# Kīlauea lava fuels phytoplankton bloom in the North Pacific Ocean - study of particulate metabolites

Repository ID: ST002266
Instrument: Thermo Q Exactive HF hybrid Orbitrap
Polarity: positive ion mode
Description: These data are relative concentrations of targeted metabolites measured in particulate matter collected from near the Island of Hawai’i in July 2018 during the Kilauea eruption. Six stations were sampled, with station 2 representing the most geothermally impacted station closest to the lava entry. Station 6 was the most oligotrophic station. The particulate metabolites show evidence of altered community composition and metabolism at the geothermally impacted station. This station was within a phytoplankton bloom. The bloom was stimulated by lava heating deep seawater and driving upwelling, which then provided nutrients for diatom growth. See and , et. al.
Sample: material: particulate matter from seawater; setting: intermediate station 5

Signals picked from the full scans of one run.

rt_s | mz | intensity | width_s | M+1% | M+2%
42 | 586.729 | 8.9e5 | 1 | - | -
42 | 272.944 | 8.8e5 | 2 | - | -
42 | 454.748 | 8.8e5 | 2 | - | -
42 | 526.774 | 8.5e5 | 1 | - | -
42 | 752.573 | 8.4e5 | 2 | - | -
42 | 612.664 | 8.4e5 | 2 | - | -
42 | 614.661 | 8.2e5 | 2 | - | -
42 | 494.750 | 8.2e5 | 2 | - | -
42 | 692.617 | 7.9e5 | 2 | - | -
42 | 446.820 | 7.8e5 | 1 | - | -
42 | 506.776 | 7.6e5 | 1 | - | -
42 | 406.772 | 7.5e5 | 1 | - | -
42 | 444.737 | 7.2e5 | 2 | - | -
42 | 448.817 | 7.1e5 | 1 | - | -
42 | 396.790 | 6.9e5 | 2 | - | -
42 | 672.620 | 6.9e5 | 2 | - | -
42 | 210.906 | 6.6e5 | 2 | - | -
42 | 205.068 | 6.3e5 | 2 | - | -
42 | 644.688 | 6.1e5 | 1 | - | -
42 | 670.623 | 5.8e5 | 2 | - | -
42 | 348.814 | 5.6e5 | 1 | - | -
42 | 810.531 | 5.3e5 | 1 | - | -
42 | 336.852 | 5.0e5 | 1 | - | -
42 | 406.784 | 5.0e5 | 4 | - | -
42 | 280.890 | 4.3e5 | 2 | - | -
42 | 446.734 | 4.3e5 | 2 | - | -
42 | 468.726 | 4.2e5 | 1 | - | -
42 | 185.115 | 3.8e5 | 2 | - | -
42 | 288.922 | 3.7e5 | 1 | - | -
43 | 352.897 | 8.9e5 | 1 | - | -
43 | 330.903 | 8.3e5 | 2 | - | -
43 | 182.079 | 8.0e5 | 1 | - | -
43 | 171.185 | 7.8e5 | 1 | - | -
43 | 220.934 | 7.5e5 | 2 | - | -
43 | 388.861 | 7.4e5 | 1 | - | -
43 | 232.908 | 6.5e5 | 3 | - | -
43 | 564.734 | 5.7e5 | 1 | - | -
43 | 350.822 | 4.5e5 | 3 | - | -
43 | 408.781 | 4.4e5 | 4 | - | -
43 | 313.050 | 4.4e5 | 3 | - | -
